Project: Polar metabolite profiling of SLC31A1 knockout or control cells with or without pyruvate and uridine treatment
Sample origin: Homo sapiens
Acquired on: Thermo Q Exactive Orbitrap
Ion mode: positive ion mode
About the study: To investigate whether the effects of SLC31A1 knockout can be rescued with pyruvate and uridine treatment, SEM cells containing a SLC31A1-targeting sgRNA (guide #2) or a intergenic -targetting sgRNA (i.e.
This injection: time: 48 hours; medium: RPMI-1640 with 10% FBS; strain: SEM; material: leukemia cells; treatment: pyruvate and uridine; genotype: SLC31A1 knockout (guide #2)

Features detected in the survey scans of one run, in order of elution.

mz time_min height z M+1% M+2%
85.505 1.61 9.8e4 - - -
90.401 1.61 9.8e4 - - -
81.617 1.61 9.5e4 - - -
86.727 1.61 8.8e4 - - -
828.547 1.61 8.5e4 - - -
81.729 1.61 7.6e4 - - -
92.507 1.61 7.6e4 - - -
87.397 1.63 3.7e5 - - -
690.535 1.63 3.5e5 1 44 -
824.610 1.63 3.5e5 1 45 -
327.007 1.63 2.6e5 - - -
78.174 1.63 2.5e5 - - -
354.336 1.63 2.2e5 - - -
329.004 1.63 1.7e5 - - -
322.294 1.63 1.5e5 - - -
81.618 1.63 1.5e5 - - -
82.951 1.63 1.4e5 - - -
86.950 1.63 1.4e5 - - -
255.122 1.63 1.3e5 - - -
714.537 1.63 1.3e5 - - -
243.183 1.63 1.3e5 - - -
401.205 1.63 1.2e5 - - -
82.727 1.63 1.1e5 - - -
438.377 1.63 8.7e4 - - -
78.614 1.63 8.6e4 - - -
702.502 1.63 7.7e4 - - -
88.064 1.63 6.7e4 - - -
840.635 1.66 3.4e5 - - -
678.500 1.66 2.8e5 1 43 -
87.734 1.66 2.5e5 - - -
184.069 1.66 2.4e5 - - -
387.192 1.66 2.1e5 - - -
470.067 1.66 2.1e5 - - -
308.278 1.66 2.1e5 - - -
294.226 1.66 1.8e5 - - -
291.253 1.66 1.7e5 - - -
368.263 1.66 1.6e5 - - -
530.288 1.66 1.5e5 - - -
732.482 1.66 1.3e5 - - -
293.174 1.66 1.2e5 - - -
82.955 1.66 1.2e5 - - -
209.117 1.66 1.2e5 - - -
77.038 1.66 1.1e5 - - -
369.350 1.66 9.1e4 - - -
86.066 1.66 7.6e4 - - -
264.159 1.68 2.8e5 - - -
78.285 1.68 2.1e5 - - -
209.153 1.68 1.8e5 - - -
354.247 1.68 1.5e5 - - -
277.200 1.68 1.5e5 - - -
310.222 1.68 1.2e5 - - -
343.187 1.68 8.1e4 - - -
293.195 1.71 3.0e5 - - -
729.586 1.71 1.6e5 - - -
279.179 1.71 1.6e5 - - -
101.060 1.71 1.4e5 - - -
296.206 1.71 1.3e5 - - -
358.367 1.73 2.3e5 - - -
192.138 1.73 1.8e5 - - -
802.622 1.73 1.7e5 - - -
330.336 1.73 1.5e5 - - -
269.138 1.73 1.2e5 - - -
269.211 1.73 9.7e4 - - -
773.617 1.76 3.6e5 - - -
689.552 1.76 3.2e5 - - -
239.128 1.76 2.6e5 - - -
721.587 1.76 2.5e5 - - -
87.734 1.76 2.4e5 - - -
717.585 1.76 2.1e5 - - -
326.253 1.76 2.0e5 - - -
482.323 1.76 1.8e5 - - -
384.294 1.76 1.6e5 - - -
125.000 1.76 1.4e5 - - -
826.625 1.76 1.3e5 - - -
235.154 1.76 8.6e4 - - -
87.846 1.76 6.9e4 - - -
255.159 1.76 6.4e4 - - -
295.210 1.78 2.0e5 - - -
776.602 1.78 1.7e5 - - -
123.080 1.78 1.6e5 - - -
207.159 1.78 1.6e5 - - -
508.375 1.78 1.4e5 - - -
510.391 1.78 1.1e5 - - -
603.533 1.78 9.6e4 - - -
312.114 1.78 8.5e4 - - -
87.839 1.80 7.1e4 - - -
754.561 1.83 3.5e5 - - -
731.601 1.83 2.7e5 - - -
810.674 1.83 1.2e5 - - -
737.575 1.83 1.2e5 - - -
866.653 1.83 1.2e5 - - -
297.134 1.83 7.8e4 - - -
475.011 1.85 2.0e5 - - -
841.640 1.85 1.4e5 - - -
890.655 1.85 1.2e5 - - -
520.332 1.85 1.2e5 - - -
502.040 1.85 1.2e5 - - -
763.523 1.85 1.1e5 - - -
306.125 1.85 1.0e5 - - -
182.165 1.85 7.9e4 - - -
90.514 1.85 6.2e4 - - -
328.109 1.85 5.8e4 - - -
476.305 1.88 1.3e5 - - -
648.625 1.88 1.3e5 - - -
487.099 1.88 1.1e5 - - -
424.025 1.88 6.0e4 - - -
105.033 1.90 3.2e5 - - -
87.734 1.90 2.7e5 - - -
799.631 1.90 1.7e5 - - -
755.567 1.90 1.3e5 - - -
373.174 1.90 8.8e4 - - -
446.992 1.90 7.7e4 - - -
722.591 1.90 7.4e4 - - -
280.136 1.93 3.6e5 - - -
811.662 1.93 2.1e5 - - -
501.114 1.93 1.6e5 - - -
330.053 1.93 1.1e5 - - -
254.211 1.93 1.1e5 - - -
278.093 1.93 1.1e5 - - -
272.185 1.93 9.2e4 - - -
345.273 1.93 8.9e4 - - -
256.227 1.95 1.2e5 - - -
265.082 1.98 1.7e5 - - -
415.210 1.98 7.3e4 - - -
413.173 1.98 5.9e4 - - -
352.131 2.00 4.3e5 1 17 -
211.169 2.00 1.9e5 - - -
378.986 2.00 1.3e5 - - -
272.222 2.00 9.0e4 - - -
237.185 2.00 8.2e4 - - -
649.628 2.00 7.2e4 - - -
84.064 2.00 7.0e4 - - -
748.608 2.03 3.8e5 - - -
380.162 2.03 3.4e5 - - -
791.618 2.03 3.3e5 - - -
266.075 2.03 3.2e5 - - -
250.063 2.03 2.3e5 - - -
824.646 2.03 2.2e5 - - -
473.082 2.03 1.7e5 - - -
356.013 2.03 1.6e5 - - -
114.037 2.03 1.1e5 - - -
732.603 2.03 1.0e5 - - -
241.170 2.03 9.7e4 - - -
167.106 2.03 9.0e4 - - -
800.644 2.03 8.6e4 - - -
87.846 2.03 6.6e4 - - -
357.087 2.05 3.0e5 - - -
193.159 2.05 1.7e5 - - -
163.133 2.05 1.6e5 - - -
91.054 2.05 1.4e5 - - -
373.060 2.05 9.9e4 - - -
217.107 2.05 9.4e4 - - -
202.180 2.05 7.9e4 - - -
892.671 2.05 7.8e4 - - -
179.107 2.05 5.7e4 - - -
517.330 2.08 1.4e5 - - -
307.110 2.08 1.2e5 - - -
728.552 2.08 1.0e5 - - -
270.103 2.08 9.7e4 - - -
227.164 2.08 7.6e4 - - -
337.101 2.10 2.3e5 - - -
216.196 2.10 2.3e5 - - -
180.175 2.10 1.7e5 - - -
702.534 2.10 1.4e5 - - -
208.169 2.10 1.0e5 - - -
286.248 2.10 9.4e4 - - -
225.196 2.10 9.0e4 - - -
320.069 2.10 7.9e4 - - -
760.518 2.10 7.3e4 - - -
381.166 2.10 7.1e4 - - -
198.185 2.13 3.1e5 - - -
393.158 2.13 2.4e5 - - -
380.035 2.13 1.7e5 - - -
302.243 2.13 1.6e5 - - -
972.726 2.13 1.4e5 1 62 -
274.274 2.13 1.4e5 - - -
175.148 2.13 1.3e5 - - -
183.101 2.13 1.1e5 - - -
163.148 2.13 1.1e5 - - -
371.325 2.13 7.7e4 - - -
136.112 2.13 6.5e4 - - -
788.684 2.13 5.4e4 - - -
173.132 2.13 5.0e4 - - -
237.169 2.15 2.6e5 - - -
252.097 2.15 1.4e5 - - -
450.320 2.15 1.3e5 - - -
517.120 2.15 9.9e4 - - -
181.159 2.15 9.7e4 - - -
189.069 2.15 8.9e4 - - -
414.004 2.15 6.0e4 - - -
309.126 2.18 3.3e5 - - -
193.143 2.18 3.1e5 - - -
122.096 2.18 2.8e5 - - -
388.253 2.18 2.7e5 - - -
432.278 2.18 1.9e5 - - -
236.047 2.18 1.9e5 - - -
240.232 2.18 1.4e5 - - -
344.226 2.20 3.1e5 - - -
214.180 2.20 2.9e5 - - -
775.632 2.20 2.8e5 1 37 -
